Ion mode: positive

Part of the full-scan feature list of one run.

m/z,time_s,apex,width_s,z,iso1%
118.031,266,4.0e1,3,-,-
402.109,266,3.7e1,3,-,-
130.064,267,1.0e2,3,-,-
421.007,267,7.9e1,3,-,-
452.020,267,5.5e1,3,-,-
205.040,267,5.1e1,4,-,-
239.057,267,3.4e1,3,-,-
462.131,270,4.6e1,3,-,-
189.130,272,4.9e1,4,-,-
165.127,273,6.9e1,3,1,12
827.272,273,5.1e1,2,-,-
167.105,273,3.8e1,3,-,-
123.080,273,3.6e1,3,-,-
787.184,273,4.5e1,4,-,-
1019.233,275,3.9e1,3,-,-
1065.145,276,1.0e2,4,1,46
1181.238,276,5.7e1,2,1,59
603.112,276,5.4e1,4,-,-
601.141,276,4.9e1,3,-,-
527.038,276,3.4e1,4,-,-
1210.200,276,9.6e1,3,-,-
569.071,276,6.6e1,4,-,-
1035.201,276,3.4e1,4,-,-
637.269,277,5.7e1,3,1,43
635.247,278,7.4e1,3,1,41
206.081,278,3.4e1,3,-,-
503.174,279,1.3e2,4,1,41
538.215,279,3.5e1,3,-,-
341.129,279,4.2e1,3,-,-
311.124,279,3.5e1,4,-,-
219.099,281,4.8e1,4,-,-
158.002,281,1.2e2,49,-,-
512.193,283,6.3e1,5,-,-
111.982,283,3.4e1,13,-,-
130.007,284,6.7e1,23,-,-
102.013,285,5.8e1,24,-,-
457.094,287,8.4e1,4,-,-
464.201,287,3.6e1,4,-,-
472.055,287,7.9e1,3,-,-
155.070,287,6.5e1,2,1,11
188.110,288,7.8e1,3,-,-
154.987,288,4.0e1,7,-,-
436.172,288,1.4e2,4,-,-
787.178,288,8.4e1,3,1,51
365.037,292,1.2e2,10,-,-
426.150,292,1.0e2,4,-,-
209.069,292,9.4e1,3,-,-
1385.224,292,8.2e1,3,1,57
719.081,292,7.9e1,5,-,-
1079.128,292,6.2e1,3,-,-
619.050,292,5.8e1,3,-,-
373.068,292,5.4e1,3,-,-
436.016,293,1.3e2,3,1,32
207.478,293,9.8e1,3,-,-
363.062,293,9.0e1,4,1,23
339.062,293,7.7e1,9,-,-
327.067,293,7.5e1,4,-,-
680.140,293,6.2e1,4,-,-
351.008,293,6.1e1,5,-,-
665.111,293,4.9e1,4,-,-
503.110,293,4.8e1,4,-,-
335.056,293,4.0e1,3,-,-
529.010,293,3.8e1,5,-,-
514.189,293,3.7e1,4,-,-
1413.175,293,3.6e1,3,-,-
1043.151,293,3.5e1,4,-,-
663.095,293,3.5e1,2,-,-
531.092,293,3.4e1,4,-,-
359.109,293,3.3e1,4,-,-
679.125,293,9.8e1,4,-,-
363.056,293,9.2e1,4,-,-
517.118,293,8.9e1,4,-,-
513.064,293,8.5e1,3,-,-
411.996,293,7.9e1,4,-,-
339.068,293,7.4e1,5,-,-
739.064,293,5.9e1,4,-,-
1414.182,293,5.8e1,3,-,-
413.003,293,5.5e1,3,-,-
987.164,293,5.2e1,3,1,64
1073.108,293,5.2e1,4,-,-
356.062,293,3.9e1,4,-,-
589.088,293,3.7e1,4,-,-
229.974,294,8.6e1,7,-,-
435.008,294,6.3e1,3,-,-
367.003,294,5.1e1,5,-,-
439.993,294,4.4e1,5,-,-
331.112,294,4.2e1,4,-,-
469.164,295,9.5e1,3,-,-
251.186,296,6.0e1,8,-,-
154.992,296,3.7e1,8,-,-
561.138,296,6.1e1,4,1,43
801.194,297,6.0e1,4,1,58
372.125,297,5.1e1,4,-,-
209.063,297,5.0e1,5,-,-
736.058,297,9.8e1,4,-,-
698.166,297,9.1e1,4,-,-
363.062,297,8.6e1,3,-,-
393.990,297,6.0e1,5,-,-
1045.160,297,5.6e1,3,-,-
379.033,298,1.2e2,3,-,-
